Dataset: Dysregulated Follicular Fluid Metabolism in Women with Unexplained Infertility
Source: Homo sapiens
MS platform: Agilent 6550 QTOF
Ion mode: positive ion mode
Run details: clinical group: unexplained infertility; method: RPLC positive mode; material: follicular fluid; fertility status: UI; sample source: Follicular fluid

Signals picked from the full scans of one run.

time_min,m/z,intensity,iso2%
7.00,381.256,1.1e4,-
7.00,597.331,1.0e4,-
7.00,376.300,8.9e3,-
7.00,404.331,8.8e3,-
7.00,357.208,7.8e3,-
7.00,546.374,6.4e3,-
7.00,386.226,6.2e3,-
7.00,716.410,5.4e3,-
7.00,161.093,5.0e3,-
7.00,529.305,4.6e3,-
7.00,341.172,4.5e3,-
7.00,265.211,3.8e3,-
7.00,225.181,3.8e3,-
7.00,435.242,3.4e3,-
7.00,173.093,3.0e3,-
7.00,495.144,2.6e3,-
7.00,350.227,2.4e3,-
7.05,254.244,1.6e4,-
7.05,500.372,1.3e4,-
7.05,576.385,1.2e4,-
7.05,516.330,1.2e4,-
7.05,244.260,1.0e4,-
7.05,578.392,8.4e3,-
7.05,343.289,7.7e3,-
7.05,505.326,7.3e3,-
7.05,295.199,6.0e3,-
7.05,191.176,5.7e3,-
7.05,483.345,5.1e3,-
7.05,423.193,3.9e3,-
7.05,459.231,3.6e3,-
7.05,641.429,3.4e3,-
7.05,384.192,3.3e3,-
7.05,882.557,2.9e3,-
7.11,311.217,1.7e4,-
7.11,233.187,9.0e3,-
7.11,343.149,8.8e3,-
7.11,116.058,7.4e3,-
7.11,395.140,7.3e3,-
7.11,135.114,6.9e3,-
7.11,261.193,5.9e3,-
7.11,240.228,5.6e3,-
7.11,207.171,4.9e3,-
7.11,339.226,4.8e3,-
7.11,362.300,3.8e3,-
7.11,308.121,3.5e3,-
7.11,497.230,2.7e3,-
7.11,426.296,2.6e3,-
7.11,181.097,2.5e3,-
7.16,302.210,1.6e4,-
7.16,535.027,1.2e4,-
7.16,281.222,1.1e4,-
7.16,452.259,9.7e3,-
7.16,538.329,9.6e3,-
7.16,157.098,7.6e3,-
7.16,388.999,6.7e3,-
7.16,590.400,6.3e3,-
7.16,165.067,5.5e3,-
7.16,175.145,5.2e3,-
7.16,189.161,4.8e3,-
7.16,492.272,4.8e3,-
7.16,469.286,4.6e3,-
7.16,355.150,4.5e3,-
7.16,387.001,3.7e3,-
7.16,491.263,3.6e3,-
7.16,390.997,3.1e3,-
7.16,225.158,2.8e3,-
7.16,203.176,2.5e3,-
7.16,203.139,2.4e3,-
7.21,273.217,1.7e4,-
7.21,141.067,1.4e4,-
7.21,613.332,1.3e4,-
7.21,239.175,1.2e4,-
7.21,313.116,1.1e4,-
7.21,535.343,1.1e4,-
7.21,606.397,1.0e4,-
7.21,337.210,1.0e4,-
7.21,391.158,8.0e3,-
7.21,214.249,6.6e3,-
7.21,147.114,6.6e3,-
7.21,213.160,6.1e3,-
7.21,161.130,5.8e3,-
7.21,227.176,5.7e3,-
7.21,443.264,5.5e3,-
7.21,199.145,5.1e3,-
7.21,564.236,5.0e3,-
7.21,195.116,5.0e3,-
7.21,169.098,4.9e3,-
7.21,255.168,4.4e3,-
7.21,226.249,3.6e3,-
7.21,229.154,3.4e3,-
7.21,447.192,3.2e3,-
7.21,156.092,2.9e3,-
7.21,254.196,2.8e3,-
7.21,179.081,2.6e3,-
7.29,269.204,1.7e4,-
7.29,131.083,1.3e4,-
7.29,412.299,1.1e4,-
7.29,215.176,1.1e4,-
7.29,420.326,9.9e3,-
7.29,173.130,9.6e3,-
7.29,620.412,8.5e3,-
7.29,171.114,7.8e3,-
7.29,201.160,7.7e3,-
7.29,489.265,7.5e3,-
7.29,636.407,7.2e3,-
7.29,392.242,7.1e3,-
7.29,142.075,7.1e3,-
7.29,425.280,7.0e3,-
7.29,560.357,6.5e3,-
7.29,373.267,6.1e3,-
7.29,143.083,5.5e3,-
7.29,448.356,5.3e3,-
7.29,219.170,5.2e3,-
7.29,447.164,4.9e3,-
7.29,223.143,4.8e3,-
7.29,241.154,4.7e3,-
7.29,183.113,4.5e3,-
7.29,430.316,4.3e3,-
7.29,387.287,4.2e3,-
7.29,382.290,4.2e3,-
7.29,683.399,3.7e3,-
7.29,247.223,3.6e3,-
7.29,515.261,3.2e3,-
7.29,264.153,3.0e3,-
7.29,231.171,2.6e3,-
7.29,355.200,2.5e3,-
7.33,114.070,1.6e4,-
7.33,159.114,1.3e4,-
7.33,388.299,1.2e4,-
7.33,379.146,1.1e4,-
7.33,579.277,1.1e4,-
7.33,410.284,7.6e3,-
7.33,129.066,7.0e3,-
7.33,441.243,6.3e3,-
7.33,177.124,6.2e3,-
7.33,187.145,6.0e3,-
7.33,297.129,5.9e3,-
7.33,163.110,4.9e3,-
7.33,245.186,4.7e3,-
7.33,211.143,4.1e3,-
7.33,400.218,3.8e3,-
7.33,442.245,3.4e3,-
7.33,241.200,3.0e3,-
7.33,107.068,2.6e3,-
7.33,363.106,2.4e3,-
7.33,187.108,2.3e3,-
7.33,207.061,2.3e3,-
7.37,428.310,1.7e4,-
7.37,454.309,9.3e3,-
7.37,650.423,6.9e3,-
7.37,440.271,6.5e3,-
7.37,155.083,5.8e3,-
7.37,333.199,5.2e3,-
7.37,634.426,5.1e3,-
7.37,163.036,4.9e3,-
7.37,317.111,3.8e3,-
7.37,585.263,3.8e3,-
7.37,237.158,2.7e3,-
7.37,390.260,2.5e3,-
7.45,667.230,1.5e4,40
7.45,237.108,1.4e4,-
7.45,631.254,9.2e3,-
7.45,153.052,6.9e3,-
7.45,664.438,6.8e3,-
7.45,604.382,5.3e3,-
7.45,335.215,5.0e3,-
7.45,197.129,4.6e3,-
7.45,429.219,4.2e3,-
7.45,139.037,3.2e3,-
7.45,754.475,3.0e3,-
7.45,321.142,2.8e3,-
7.50,280.259,6.1e3,-
7.50,355.259,3.0e3,-
7.50,361.284,3.0e3,-
7.50,265.103,2.7e3,-
7.50,357.170,2.2e3,-
7.50,310.231,2.2e3,-
7.54,308.274,5.3e3,-
7.54,678.453,4.2e3,-
7.54,378.315,3.7e3,-
7.54,487.294,3.4e3,-
7.54,228.264,3.3e3,-
7.54,407.142,2.8e3,-
7.61,607.256,1.1e4,-
7.61,430.223,7.2e3,-
7.61,501.303,6.3e3,-
7.61,494.277,6.3e3,-
7.61,514.342,5.7e3,-
7.61,694.448,4.3e3,-
7.66,336.305,1.6e4,-
7.66,371.193,1.5e4,-
7.66,450.319,1.4e4,-
7.66,325.188,1.2e4,-
7.66,361.229,9.3e3,-
7.66,488.264,5.7e3,-
7.66,464.362,4.6e3,-
7.66,495.373,4.2e3,-
7.66,314.171,4.1e3,-
7.66,259.165,4.1e3,-
7.66,466.345,3.7e3,-
7.66,304.229,3.6e3,-
7.66,372.201,3.5e3,-
7.66,505.277,2.6e3,-
7.71,506.289,1.2e4,-
7.71,511.244,8.8e3,-
7.71,327.227,8.1e3,-
7.71,151.109,7.8e3,-
7.71,532.305,7.7e3,-
7.71,283.237,6.0e3,-
7.71,466.285,4.8e3,-
7.71,258.237,4.3e3,-
7.71,269.242,4.2e3,-
7.71,417.252,4.1e3,-
7.71,309.143,2.7e3,-
7.71,393.177,2.6e3,-
7.77,431.273,7.7e3,-
7.77,343.127,7.7e3,-
7.77,339.249,6.2e3,-
7.77,403.226,5.2e3,-
7.77,371.236,4.3e3,-
7.77,363.245,4.1e3,-
7.77,312.211,3.6e3,-
7.77,227.067,3.1e3,-
7.77,421.170,2.7e3,-
7.83,352.301,1.5e4,-
7.83,293.206,1.2e4,-
7.83,253.211,1.1e4,-
7.83,392.273,1.0e4,-
7.83,329.242,9.8e3,-
7.83,165.125,8.3e3,-
7.83,476.262,7.3e3,-
7.83,281.137,7.2e3,-
7.83,388.188,6.7e3,-
7.83,385.229,5.6e3,-
7.83,558.377,5.5e3,-
7.83,385.264,3.3e3,-
7.87,339.166,1.1e4,-
7.87,469.247,9.5e3,-
7.87,384.225,8.5e3,-
7.87,338.227,8.2e3,-
7.87,293.171,6.7e3,-
7.87,398.309,6.3e3,-
7.87,393.272,5.8e3,-
7.87,301.247,4.5e3,-
7.87,149.093,4.2e3,-
7.87,221.114,3.7e3,-
7.87,242.244,3.3e3,-
7.87,436.263,3.0e3,-
7.93,457.322,1.5e4,-
7.93,457.270,1.1e4,-
7.93,235.202,5.6e3,-
7.93,438.279,5.2e3,-
7.93,429.203,5.1e3,-
7.93,514.310,4.6e3,-
7.93,284.123,4.6e3,-
7.93,237.217,4.4e3,-
7.93,215.140,4.1e3,-
7.93,464.286,4.0e3,-
7.93,347.251,3.9e3,-
7.93,151.145,3.6e3,-
7.93,331.125,3.5e3,-
7.93,386.234,3.5e3,-
7.93,391.153,3.0e3,-
7.98,346.326,1.5e4,-
7.98,492.258,1.5e4,-
7.98,452.315,1.4e4,-
7.98,300.285,1.2e4,-
7.98,459.267,1.0e4,-
7.98,473.251,9.7e3,-
7.98,548.332,8.9e3,-
7.98,480.346,8.8e3,-
7.98,580.272,8.7e3,-
7.98,535.215,6.9e3,-
7.98,488.289,6.5e3,-
7.98,386.203,5.1e3,-
7.98,213.034,4.5e3,-
7.98,602.403,4.2e3,-
7.98,325.139,3.9e3,-
7.98,207.099,3.8e3,-
7.98,189.124,3.8e3,-
7.98,167.068,3.1e3,-
8.03,478.230,8.7e3,-
8.03,179.140,7.5e3,-
8.03,257.222,6.8e3,-
8.03,523.246,4.6e3,-
8.03,405.221,4.4e3,-
8.03,480.393,4.2e3,-
8.03,373.231,4.1e3,-
8.03,341.175,4.1e3,-
8.03,408.303,4.0e3,-
8.03,353.183,4.0e3,-
8.03,173.093,3.4e3,-
8.03,261.217,3.4e3,-
8.10,450.285,1.7e4,-
8.10,330.243,1.2e4,-
8.10,453.293,1.0e4,-
8.10,175.013,1.0e4,-
8.10,476.366,8.9e3,-
8.10,592.326,6.6e3,-
8.10,410.320,6.2e3,-
8.10,427.206,5.9e3,-
8.10,542.225,5.7e3,-
8.10,433.174,5.4e3,-
8.10,387.244,5.2e3,-
8.10,422.249,4.3e3,-
8.10,312.249,4.1e3,-
8.10,365.262,3.9e3,-
8.10,557.191,3.9e3,-
8.10,556.318,3.7e3,-
8.10,425.262,3.1e3,-
8.15,355.198,1.6e4,-
8.15,754.471,1.5e4,-
8.15,303.227,1.4e4,-
8.15,400.256,1.3e4,-
8.15,620.357,1.2e4,-
8.15,321.236,1.1e4,-
8.15,339.203,1.0e4,-
8.15,269.186,1.0e4,-
8.15,384.306,9.2e3,-
8.15,377.739,8.9e3,-
8.15,548.243,8.4e3,-
8.15,282.275,7.6e3,-
8.15,259.201,6.1e3,-
8.15,428.280,5.9e3,-
8.15,217.191,5.7e3,-
8.15,456.271,5.4e3,-
8.15,301.211,5.2e3,-
8.15,253.628,5.0e3,-
8.15,428.329,4.9e3,-
8.15,370.236,4.8e3,-
8.15,487.277,4.7e3,-
8.15,464.328,4.7e3,-
8.15,384.262,4.4e3,-
8.15,388.335,4.2e3,-
8.15,436.289,4.0e3,-
8.15,538.289,4.0e3,-
8.15,137.130,3.7e3,-
8.15,329.168,3.3e3,-
8.15,402.313,3.0e3,-
8.20,552.309,1.4e4,-
8.20,452.274,9.1e3,-
8.20,284.290,8.9e3,-
8.20,585.332,7.6e3,-
8.20,435.284,7.6e3,-
8.20,251.195,6.1e3,-
8.20,431.214,6.0e3,-
8.20,537.279,5.9e3,-
8.20,340.279,5.9e3,-
8.20,536.248,5.8e3,-
8.20,539.278,5.8e3,-
8.20,356.216,5.6e3,-
8.20,243.174,5.2e3,-
8.20,511.303,4.9e3,-
8.20,272.290,4.7e3,-
8.20,242.280,4.6e3,-
8.20,352.241,4.2e3,-
8.20,343.220,4.2e3,-
8.20,293.242,3.8e3,-
8.20,935.598,3.7e3,-
8.20,307.185,3.7e3,-
8.20,474.353,3.7e3,-
8.20,529.238,3.7e3,-
8.20,267.227,3.3e3,-
8.20,652.362,3.0e3,-
8.26,423.326,1.7e4,-
8.26,256.296,1.4e4,-
8.26,427.279,1.2e4,-
8.26,342.294,1.1e4,-
8.26,381.309,1.1e4,-
8.26,286.306,1.0e4,-
8.26,319.222,9.0e3,-
8.26,344.310,8.6e3,-
8.26,352.313,7.9e3,-
8.26,583.248,7.7e3,-
8.26,462.386,7.2e3,-
8.26,461.217,7.1e3,-
8.26,298.269,5.9e3,-
8.26,311.251,4.9e3,-
8.26,323.252,4.5e3,-
8.26,389.260,4.4e3,-
8.26,472.355,4.1e3,-
8.26,353.260,4.0e3,-
8.26,458.235,3.7e3,-
8.26,285.217,3.5e3,-
8.26,325.267,3.5e3,-
8.26,517.378,3.1e3,-
8.31,253.191,1.3e4,-
8.31,266.636,1.0e4,-
8.31,798.494,1.0e4,-
8.31,467.351,9.5e3,-
8.31,562.347,9.5e3,-
8.31,574.257,9.1e3,-
8.31,175.109,8.6e3,-
8.31,350.300,8.1e3,-
8.31,536.319,7.8e3,-
8.31,510.305,7.8e3,-
8.31,305.241,7.6e3,-
8.31,366.298,7.3e3,-
8.31,325.226,6.7e3,-
8.31,355.277,6.5e3,-
